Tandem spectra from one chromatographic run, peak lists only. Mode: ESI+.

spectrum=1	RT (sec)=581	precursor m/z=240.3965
|m/e|Abund %|
|-----|-----|
|95.0722|40|
|95.0784|87|
|95.0845|87|
|95.0907|42|
|95.9660|38|
|111.0828|40|
|117.0581|58|
|117.0649|77|
|117.0718|46|
|121.1052|37|
|129.0665|58|
|129.0737|54|
|131.0801|54|
|131.0874|89|
|131.0946|71|
|142.0697|54|
|142.0773|53|
|143.0783|62|
|143.0859|73|
|143.0935|51|
|145.0908|52|
|145.0984|100|
|145.1061|97|
|145.1138|63|
|157.0866|56|
|157.0945|55|
|170.0969|48|
|171.0757|44|

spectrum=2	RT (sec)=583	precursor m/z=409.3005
|m/e|Abund %|
|-----|-----|
|95.0784|61|
|95.0845|92|
|95.0907|74|
|107.0833|51|
|119.0869|47|
|121.0982|53|
|145.0984|57|
|149.0882|56|
|157.0945|73|
|159.1067|74|
|171.1089|46|
|173.0918|100|
|175.1029|68|
|197.1173|63|
|207.1115|73|
|208.1089|48|
|223.1492|60|
|236.1502|41|
|249.1483|62|
|250.1618|39|
|251.1774|88|
|267.1661|46|
|268.1740|42|
|375.2891|44|

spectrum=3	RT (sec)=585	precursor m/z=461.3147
|m/e|Abund %|
|-----|-----|
|95.0784|46|
|95.0845|49|
|97.0202|57|
|97.0265|92|
|97.0328|78|
|97.0390|35|
|107.0767|44|
|107.0833|89|
|107.0899|100|
|107.0965|62|
|121.0563|63|
|121.0633|56|
|131.0728|42|
|131.0801|56|
|131.0874|38|
|133.0873|43|
|148.0896|39|
|148.0973|41|
|161.0996|36|
|194.0973|51|
|194.1062|48|
|197.1351|36|
|209.1363|42|
|227.1707|39|
|227.1802|54|
|227.1898|44|
|411.6749|65|
|411.7522|58|

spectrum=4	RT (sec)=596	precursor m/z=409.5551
|m/e|Abund %|
|-----|-----|
|105.0687|63|
|109.0971|48|
|131.0801|80|
|133.0946|51|
|145.0984|100|
|147.1174|92|
|157.0945|54|
|161.1237|44|
|173.0918|77|
|183.1175|72|
|191.1006|35|
|195.1073|34|
|199.1465|55|
|207.1115|47|
|209.1271|74|
|211.1340|41|
|237.1565|50|
|256.1742|38|
|321.2261|47|

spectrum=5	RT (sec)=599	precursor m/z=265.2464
|m/e|Abund %|
|-----|-----|
|98.9818|40|
|105.0687|41|
|107.0702|45|
|109.0971|47|
|111.0828|40|
|119.0869|47|
|123.0771|41|
|131.0728|44|
|145.0984|44|
|154.0766|56|
|157.1104|64|
|169.0961|99|
|170.0886|54|
|171.1172|87|
|192.0852|100|
|197.0816|56|
|203.8614|35|
|225.1268|35|

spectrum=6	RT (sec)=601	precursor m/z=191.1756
|m/e|Abund %|
|-----|-----|
|103.0539|34|
|105.0687|100|
|106.0736|39|
|108.0846|63|
|110.0944|61|
|115.9613|31|
|119.9687|42|
|121.0982|95|
|125.0506|60|
|133.1019|48|
|144.0675|26|

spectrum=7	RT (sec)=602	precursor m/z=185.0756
|m/e|Abund %|
|-----|-----|
|95.0164|49|
|95.0226|51|
|95.0288|23|
|102.1277|100|
|115.0671|39|
|130.0714|28|
|137.1027|47|
|142.0773|32|
|145.0679|43|
|146.0256|23|
|153.0614|35|
|173.0751|51|
|174.0624|45|

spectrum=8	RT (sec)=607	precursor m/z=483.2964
|m/e|Abund %|
|-----|-----|
|95.0784|30|
|95.0845|53|
|95.0907|40|
|102.1084|29|
|102.1148|57|
|102.1212|90|
|102.1277|100|
|102.1341|63|
|107.0702|23|
|107.0767|39|
|107.0833|38|
|107.0899|23|
|114.0068|23|
|133.0726|34|
|133.0799|36|
|139.0430|24|
|167.1116|23|
|169.0466|23|
|169.0548|31|
|215.0928|23|
|256.1234|23|
|355.2034|27|
|368.1993|25|
|411.6749|44|
|411.7522|25|
|423.2494|24|
|479.2786|33|
|479.2925|26|

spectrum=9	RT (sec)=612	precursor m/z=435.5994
|m/e|Abund %|
|-----|-----|
|95.0784|58|
|95.0845|68|
|95.0907|37|
|96.0904|32|
|97.0891|51|
|97.0953|72|
|97.1016|66|
|97.1078|36|
|107.0767|50|
|107.0833|74|
|107.0899|82|
|107.0965|63|
|121.0912|35|
|123.1123|41|
|123.1193|38|
|169.0548|34|
|169.0631|32|
|183.1003|32|
|183.1175|32|
|283.2418|38|
|283.2525|39|
|340.2936|36|
|340.3053|53|
|340.3170|43|
|341.2667|43|
|341.2784|37|
|411.6749|100|
|411.7522|57|

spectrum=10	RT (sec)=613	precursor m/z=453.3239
|m/e|Abund %|
|-----|-----|
|95.0784|33|
|95.0845|38|
|107.0702|47|
|107.0767|88|
|107.0833|100|
|107.0899|84|
|107.0965|48|
|109.0839|40|
|109.0905|48|
|109.0971|41|
|121.0982|32|
|129.0810|34|
|135.1097|43|
|147.1174|32|
|149.0882|42|
|149.0960|55|
|149.1037|38|
|149.1192|32|
|175.1113|33|
|175.1197|46|
|175.1281|38|
|183.1175|34|
|183.1261|34|
|227.0175|36|
|237.1272|43|
|237.1370|39|
|411.6749|97|
|411.7522|90|

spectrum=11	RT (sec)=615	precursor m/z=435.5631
|m/e|Abund %|
|-----|-----|
|95.0784|39|
|95.0845|40|
|107.0702|24|
|107.0767|79|
|107.0833|100|
|107.0899|66|
|131.0874|24|
|133.0873|27|
|133.0946|39|
|133.1019|40|
|133.1092|32|
|147.0712|31|
|147.0789|25|
|161.0834|26|
|161.0915|28|
|163.0805|26|
|193.0988|26|
|193.1076|27|
|201.1231|22|
|251.1673|26|
|271.1358|27|
|271.1462|38|
|271.1567|35|
|371.2645|27|
|371.2767|25|
|405.3211|25|
|411.6749|61|
|411.7522|37|

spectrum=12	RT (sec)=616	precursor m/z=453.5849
|m/e|Abund %|
|-----|-----|
|107.0833|58|
|109.1038|68|
|121.1122|49|
|123.1193|87|
|145.0984|88|
|147.1174|79|
|151.1424|58|
|161.0915|43|
|161.1076|48|
|176.1129|43|
|189.1653|44|
|203.1004|70|
|229.1468|73|
|243.1204|43|
|267.0104|46|
|271.1567|64|
|411.6749|95|
|411.7522|100|
|437.3187|57|

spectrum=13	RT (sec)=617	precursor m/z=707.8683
|m/e|Abund %|
|-----|-----|
|117.0855|34|
|117.0924|32|
|135.1171|34|
|153.0692|33|
|177.0665|27|
|187.1008|30|
|237.1859|28|
|251.1673|42|
|251.1774|33|
|273.1788|27|
|273.1893|34|
|273.1998|34|
|293.2040|29|
|298.3374|26|
|298.3484|27|
|305.1662|27|
|305.1773|25|
|337.0328|29|
|363.0383|26|
|411.6749|100|
|411.7264|25|
|411.7522|79|
|492.3385|29|
|492.3526|30|
|649.8319|50|
|649.8643|50|
|649.9290|25|
|649.9614|29|

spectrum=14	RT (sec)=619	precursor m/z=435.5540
|m/e|Abund %|
|-----|-----|
|95.0784|85|
|95.0845|90|
|95.0907|50|
|107.0767|78|
|107.0833|100|
|107.0899|81|
|107.0965|42|
|109.0905|62|
|109.0971|78|
|109.1038|62|
|125.0933|37|
|125.1004|41|
|147.1174|59|
|147.1251|52|
|149.0805|45|
|149.0882|72|
|149.0960|61|
|149.1270|52|
|149.1348|44|
|161.0996|40|
|229.1468|43|
|360.6583|42|
|372.2809|48|
|372.2931|46|
|399.2704|38|
|399.2831|42|
|411.6749|66|
|411.7522|45|

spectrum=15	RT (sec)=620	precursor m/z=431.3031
|m/e|Abund %|
|-----|-----|
|95.0474|39|
|95.0784|76|
|95.0845|100|
|95.0907|68|
|105.0687|36|
|107.0702|34|
|107.0767|70|
|107.0833|70|
|107.0899|34|
|121.0912|34|
|123.1052|41|
|123.1123|62|
|123.1193|48|
|147.1097|52|
|147.1174|53|
|161.0834|34|
|161.0915|52|
|161.0996|42|
|173.0834|71|
|173.0918|93|
|173.1001|65|
|175.1113|41|
|185.1254|48|
|185.1340|42|
|187.1008|60|
|187.1095|60|
|371.2767|34|
|411.6749|35|

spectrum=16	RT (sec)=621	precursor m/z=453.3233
|m/e|Abund %|
|-----|-----|
|97.0953|28|
|105.0687|28|
|105.0752|26|
|107.0439|26|
|111.1163|29|
|125.1288|29|
|125.1359|28|
|131.0728|33|
|131.0801|79|
|131.0874|93|
|131.0946|52|
|139.0804|28|
|149.1270|41|
|149.1348|27|
|157.1025|33|
|175.0609|33|
|175.0693|41|
|185.1254|36|
|199.1107|29|
|207.1115|28|
|221.1236|48|
|221.1330|45|
|244.1216|31|
|355.2872|32|
|379.3478|34|
|379.3602|34|
|411.6749|100|
|411.7522|52|

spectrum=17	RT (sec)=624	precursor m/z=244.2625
|m/e|Abund %|
|-----|-----|
|95.0907|55|
|95.0969|76|
|95.1031|51|
|100.9629|57|
|100.9693|53|
|105.0427|47|
|117.0649|75|
|117.0718|100|
|117.0787|71|
|119.0661|67|
|119.0730|76|
|119.0800|51|
|121.0912|43|
|121.0982|51|
|132.0781|55|
|133.0580|43|
|134.0929|59|
|134.1003|76|
|135.1023|65|
|135.1097|73|
|142.0470|53|
|145.0908|71|
|145.0984|69|
|159.1147|55|
|169.1044|47|
|197.0994|61|
|197.1084|55|
|207.1297|55|

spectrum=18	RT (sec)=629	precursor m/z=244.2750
|m/e|Abund %|
|-----|-----|
|96.0904|67|
|96.0966|55|
|102.1277|55|
|105.0622|49|
|105.0687|57|
|107.0702|57|
|111.0828|43|
|115.0467|80|
|115.0535|100|
|115.0603|59|
|116.9550|65|
|116.9619|69|
|119.0800|45|
|119.0869|90|
|119.0938|94|
|119.1008|43|
|123.1264|65|
|123.1334|69|
|128.0584|49|
|128.0656|57|
|145.0984|65|
|145.1061|59|
|159.1147|47|
|173.1001|47|
|185.1254|45|
|199.1376|43|
|233.0957|67|
|233.1054|61|

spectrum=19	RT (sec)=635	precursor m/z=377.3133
|m/e|Abund %|
|-----|-----|
|95.0784|67|
|95.0845|87|
|95.0907|57|
|102.1277|100|
|107.0833|40|
|109.0971|52|
|111.0761|52|
|120.1009|44|
|128.0728|30|
|133.0946|60|
|137.1250|29|
|139.1029|30|
|157.0945|43|
|159.1066|34|
|170.0555|36|
|175.1366|57|
|176.1466|48|
|209.1087|29|
|213.1505|31|
|232.0303|41|
|285.9954|30|
|356.9891|36|

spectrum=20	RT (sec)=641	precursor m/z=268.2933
|m/e|Abund %|
|-----|-----|
|98.9881|35|
|98.9944|29|
|105.0557|29|
|107.0833|40|
|107.0899|52|
|107.0965|43|
|109.0640|28|
|109.0905|62|
|109.0971|100|
|109.1038|76|
|119.0661|32|
|119.0730|58|
|119.0800|66|
|119.0869|45|
|119.0938|28|
|128.9583|28|
|129.0737|33|
|135.1245|37|
|135.1318|30|
|143.0631|30|
|143.0707|56|
|143.0783|59|
|143.0859|29|
|158.1069|29|
|159.1066|42|
|159.1147|45|
|168.0901|30|
|201.1231|31|

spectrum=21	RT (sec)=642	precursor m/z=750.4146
|m/e|Abund %|
|-----|-----|
|117.0649|15|
|121.0982|24|
|139.1029|19|
|149.0107|15|
|183.1003|15|
|210.1478|52|
|211.1617|17|
|214.0044|30|
|215.0090|17|
|235.2142|15|
|237.0490|16|
|244.1315|100|
|262.1346|42|
|335.1467|16|
|362.1796|18|
|377.2602|38|
|409.2816|28|
|411.6749|44|
|411.7522|37|
|489.3134|19|
|493.0152|21|
|649.8318|28|
|690.8859|18|

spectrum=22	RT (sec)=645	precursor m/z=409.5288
|m/e|Abund %|
|-----|-----|
|95.0722|46|
|95.0784|88|
|95.0845|88|
|95.0907|48|
|105.0622|59|
|109.0971|37|
|119.0800|49|
|123.0841|34|
|133.1019|66|
|145.0984|84|
|157.0866|48|
|161.1237|31|
|173.0834|87|
|185.1254|46|
|197.1262|35|
|201.1231|35|
|207.0932|31|
|247.1375|78|
|253.1743|33|
|363.2682|100|
|364.2736|72|
|391.2905|36|

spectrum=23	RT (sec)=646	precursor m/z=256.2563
|m/e|Abund %|
|-----|-----|
|97.0953|42|
|97.1016|65|
|97.1078|42|
|98.9691|58|
|98.9754|52|
|103.0539|42|
|117.9530|42|
|118.9760|44|
|119.0800|55|
|119.0869|100|
|119.0938|85|
|123.0348|49|
|128.0656|49|
|131.0801|42|
|141.0647|44|
|145.0679|48|
|146.0947|46|
|146.1023|55|
|147.1097|52|
|147.1174|56|
|147.1251|44|
|163.1617|45|
|173.0918|48|
|173.1001|52|
|176.9651|55|
|176.9736|44|
|187.1356|42|
|187.1443|44|

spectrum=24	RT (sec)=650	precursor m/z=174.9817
|m/e|Abund %|
|-----|-----|
|105.0622|44|
|107.0767|24|
|109.0441|23|
|117.0649|21|
|121.0563|50|
|129.0665|24|
|131.0437|89|
|131.0801|36|
|132.0489|34|
|135.0802|19|
|139.0580|20|
|141.0647|51|
|145.0602|74|
|146.0639|100|
|155.0636|20|
|156.0854|21|

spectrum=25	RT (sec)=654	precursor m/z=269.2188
|m/e|Abund %|
|-----|-----|
|95.0722|34|
|95.0784|75|
|95.0845|75|
|95.0907|44|
|105.0687|37|
|106.0736|26|
|107.0833|86|
|121.0982|100|
|123.1123|23|
|132.0854|24|
|132.1000|25|
|133.1019|24|
|135.1097|21|
|143.0783|35|
|145.0984|45|
|156.0934|22|
|157.1025|65|
|187.1443|20|
|193.0988|33|
|201.1141|41|

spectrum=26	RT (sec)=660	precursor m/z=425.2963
|m/e|Abund %|
|-----|-----|
|95.0412|74|
|95.0474|100|
|95.0536|61|
|95.0784|70|
|95.0845|70|
|107.0767|78|
|107.0833|87|
|107.0899|52|
|109.0640|44|
|119.0800|53|
|119.0869|63|
|135.0728|83|
|135.0802|95|
|135.0875|67|
|135.0949|45|
|145.0908|63|
|145.0984|70|
|145.1061|46|
|149.0882|86|
|149.0960|93|
|149.1037|58|
|159.1147|66|
|159.1227|65|
|171.1089|47|
|171.1172|62|
|175.1029|48|
|411.6749|64|
|425.2901|51|

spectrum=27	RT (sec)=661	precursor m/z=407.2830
|m/e|Abund %|
|-----|-----|
|95.0845|85|
|95.0907|69|
|102.1212|85|
|102.1277|85|
|107.0767|58|
|107.0833|71|
|107.0899|58|
|133.0946|55|
|135.1023|58|
|135.1097|100|
|135.1171|92|
|158.9785|71|
|158.9865|77|
|161.1237|72|
|161.1318|65|
|175.1450|58|
|181.0949|54|
|186.1291|60|
|209.1179|72|
|209.1271|71|
|211.1525|54|
|223.0922|58|
|223.1017|58|
|224.1179|72|
|229.1853|58|
|252.0437|57|
|281.2253|55|
|299.0289|55|

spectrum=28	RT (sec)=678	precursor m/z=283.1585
|m/e|Abund %|
|-----|-----|
|95.0722|31|
|95.0784|70|
|95.0845|100|
|95.0907|75|
|95.0969|47|
|95.1031|30|
|97.0953|21|
|105.0622|70|
|107.0833|54|
|109.1104|30|
|119.0869|27|
|121.0703|23|
|121.0982|66|
|123.1123|28|
|131.0801|56|
|134.0855|30|
|135.1097|24|
|147.1097|44|
|149.0184|51|
|157.0945|21|
|161.0915|24|
|168.0736|25|
|172.1156|24|

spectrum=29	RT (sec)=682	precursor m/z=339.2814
|m/e|Abund %|
|-----|-----|
|95.0722|21|
|95.0784|30|
|97.0578|24|
|97.0640|30|
|97.1016|24|
|105.0687|26|
|107.0767|25|
|109.0839|27|
|109.0905|75|
|109.0971|100|
|109.1038|72|
|109.1104|25|
|111.0962|21|
|123.1123|26|
|123.1193|39|
|123.1264|24|
|145.1061|25|
|147.1020|39|
|147.1097|54|
|147.1174|42|
|147.1251|29|
|191.0392|24|
|191.0919|21|
|191.1006|26|
|199.0927|21|
|199.1017|27|
|200.8530|24|
|324.2495|25|

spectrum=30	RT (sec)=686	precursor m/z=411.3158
|m/e|Abund %|
|-----|-----|
|95.0784|73|
|95.0845|100|
|95.0907|82|
|97.1016|47|
|107.0767|53|
|107.0833|68|
|107.0899|59|
|109.0971|54|
|109.1038|62|
|109.1104|40|
|111.0761|51|
|111.0828|45|
|123.1123|41|
|131.0801|52|
|131.0874|48|
|133.0946|43|
|133.1019|51|
|147.1097|41|
|147.1174|44|
|157.0866|49|
|157.0945|61|
|171.1089|52|
|171.1172|59|
|175.1113|43|
|236.1405|45|
|236.1502|59|
|236.1600|44|
|287.2211|44|

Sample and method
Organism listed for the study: Fungi
MS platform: micrOTOF
Preparation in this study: Crude extracts of fungal pure cultures analysed by UPLC-HR-ESI-MS/MS on a micrOTOF instrument.
Study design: Crude extracts of fungal strains isolated from the root endosphere of various plant species across Europe were profiled by UPLC-HR-ESI-MS/MS for chemotaxonomy. Each run is a different strain grown in pure culture, so there is no designed comparison between conditions.
Material: crude extract of pure culture
Setting: root endosphere of plants, Europe
Method: UPLC-HR-ESI-MS/MS micrOTOF
Data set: Metabolomics-based chemotaxonomy of root endophytic fungi - UPLC-HR-ESI-MS/MS dataset
